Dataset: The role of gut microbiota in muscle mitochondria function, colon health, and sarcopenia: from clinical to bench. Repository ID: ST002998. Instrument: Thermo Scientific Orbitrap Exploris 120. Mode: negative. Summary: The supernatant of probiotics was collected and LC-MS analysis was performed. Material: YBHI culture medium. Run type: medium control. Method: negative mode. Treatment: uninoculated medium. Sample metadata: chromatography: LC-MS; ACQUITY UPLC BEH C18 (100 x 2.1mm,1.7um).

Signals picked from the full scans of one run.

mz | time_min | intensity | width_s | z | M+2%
286.1 | 0.56 | 7.6e6 | 3 | - | -
124.0 | 0.56 | 6.6e6 | 3 | - | -
153.1 | 0.56 | 5.8e6 | 3 | - | -
190.1 | 0.56 | 5.6e6 | 5 | - | -
169.1 | 0.57 | 7.7e7 | 3 | 1 | -
199.1 | 0.57 | 4.3e7 | 3 | - | -
200.1 | 0.57 | 2.1e7 | 6 | 1 | -
527.3 | 0.57 | 7.4e6 | 5 | 1 | 6
290.2 | 0.57 | 7.0e6 | 3 | 1 | -
187.1 | 0.57 | 5.7e6 | 3 | - | -
155.1 | 0.57 | 4.7e6 | 3 | - | -
125.0 | 0.57 | 4.3e6 | 3 | - | -
167.1 | 0.57 | 4.1e6 | 3 | - | -
313.2 | 0.57 | 3.8e6 | 4 | 1 | 22
281.1 | 0.57 | 3.6e6 | 4 | 1 | -
231.1 | 0.57 | 3.6e6 | 3 | - | -
203.1 | 0.59 | 3.1e7 | 3 | 1 | -
156.1 | 0.59 | 1.0e7 | 6 | - | -
183.1 | 0.59 | 5.4e6 | 6 | - | -
195.0 | 0.59 | 4.0e6 | 4 | - | -
233.1 | 0.60 | 2.3e7 | 5 | - | -
325.1 | 0.60 | 1.2e7 | 3 | 1 | -
269.1 | 0.60 | 4.4e6 | 7 | 1 | -
283.1 | 0.62 | 7.9e6 | 5 | 1 | -
238.1 | 0.62 | 6.3e6 | 4 | 1 | -
218.0 | 0.62 | 5.1e6 | 5 | - | -
164.0 | 0.62 | 4.8e6 | 5 | - | -
188.0 | 0.62 | 3.7e6 | 3 | - | -
344.1 | 0.62 | 3.4e6 | 7 | - | -
232.0 | 0.62 | 3.2e6 | 3 | - | -
111.0 | 0.63 | 2.2e8 | 3 | 1 | 2
230.1 | 0.63 | 1.6e7 | 3 | - | -
101.0 | 0.63 | 1.4e7 | 7 | 1 | -
262.1 | 0.63 | 9.9e6 | 3 | - | -
245.0 | 0.63 | 6.8e6 | 3 | - | -
299.2 | 0.63 | 6.5e6 | 5 | 1 | -
248.1 | 0.63 | 3.8e6 | 5 | - | -
244.0 | 0.63 | 3.7e6 | 4 | - | -
285.2 | 0.63 | 3.5e6 | 14 | 1 | -
186.1 | 0.64 | 1.6e7 | 7 | - | -
142.1 | 0.64 | 8.2e6 | 7 | 1 | -
129.0 | 0.64 | 7.2e6 | 5 | - | -
134.0 | 0.64 | 3.4e6 | 3 | - | -
226.1 | 0.66 | 1.4e8 | 2 | 1 | -
272.1 | 0.66 | 1.5e7 | 3 | 1 | -
242.1 | 0.66 | 6.4e6 | 3 | 1 | -
356.1 | 0.66 | 4.7e6 | 3 | - | -
187.1 | 0.66 | 4.3e6 | 4 | - | -
217.1 | 0.66 | 3.7e6 | 3 | - | -
185.1 | 0.66 | 3.3e6 | 13 | - | -
260.1 | 0.68 | 4.5e7 | 3 | 1 | -
153.1 | 0.68 | 1.2e7 | 3 | 1 | 28
219.1 | 0.69 | 3.2e7 | 4 | 1 | -
165.1 | 0.69 | 1.9e7 | 6 | - | -
73.0 | 0.69 | 6.0e6 | 4 | 1 | -
183.1 | 0.69 | 6.0e6 | 4 | - | -
228.0 | 0.69 | 5.6e6 | 7 | - | -
71.0 | 0.69 | 3.3e6 | 4 | - | -
263.1 | 0.70 | 7.9e6 | 4 | - | -
269.0 | 0.70 | 3.3e6 | 3 | 1 | -
240.1 | 0.71 | 9.1e7 | 3 | 1 | -
295.1 | 0.72 | 5.2e7 | 4 | 1 | 3
235.1 | 0.72 | 1.8e7 | 4 | 1 | -
249.1 | 0.72 | 1.5e7 | 3 | 1 | -
168.1 | 0.73 | 1.1e8 | 5 | 1 | -
150.1 | 0.73 | 1.2e7 | 5 | - | -
274.1 | 0.73 | 9.1e6 | 4 | - | -
166.1 | 0.73 | 7.3e6 | 7 | - | -
216.1 | 0.77 | 7.8e6 | 8 | - | -
215.1 | 0.77 | 6.5e6 | 6 | - | -
162.1 | 0.77 | 5.0e6 | 6 | - | -
234.1 | 0.78 | 7.4e6 | 8 | - | -
161.1 | 0.78 | 4.6e6 | 13 | - | -
244.1 | 0.79 | 2.6e7 | 4 | 1 | -
212.1 | 0.79 | 2.5e7 | 4 | 1 | 5
131.1 | 0.79 | 1.6e7 | 6 | 1 | 16
121.0 | 0.79 | 1.0e7 | 5 | - | -
153.1 | 0.79 | 9.2e6 | 4 | - | -
183.1 | 0.79 | 6.6e6 | 4 | 1 | -
87.0 | 0.82 | 5.1e8 | 3 | - | -
317.1 | 0.82 | 4.0e6 | 3 | 1 | -
271.1 | 0.87 | 1.4e7 | 2 | - | -
387.1 | 0.88 | 7.2e6 | 5 | 1 | -
274.1 | 0.91 | 1.0e7 | 5 | 1 | -
210.1 | 0.92 | 6.8e6 | 5 | 1 | -
362.1 | 0.92 | 3.4e6 | 6 | - | -
201.0 | 0.92 | 3.3e6 | 15 | - | -
197.0 | 0.93 | 1.1e7 | 15 | - | -
87.0 | 1.00 | 9.8e8 | 13 | 1 | -
95.0 | 1.00 | 3.1e7 | 8 | 1 | 5
375.1 | 1.00 | 9.4e6 | 5 | 1 | 4
292.1 | 1.01 | 4.3e6 | 5 | 1 | -
321.1 | 1.02 | 1.4e7 | 5 | 1 | 3
503.1 | 1.02 | 5.3e6 | 6 | 1 | -
249.1 | 1.04 | 2.3e7 | 3 | 1 | -
337.2 | 1.04 | 1.6e7 | 7 | 1 | -
233.1 | 1.05 | 5.7e7 | 5 | 1 | -
420.1 | 1.09 | 4.4e6 | 5 | 1 | -
113.0 | 1.11 | 3.3e6 | 6 | - | -
200.1 | 1.13 | 5.6e6 | 19 | - | -
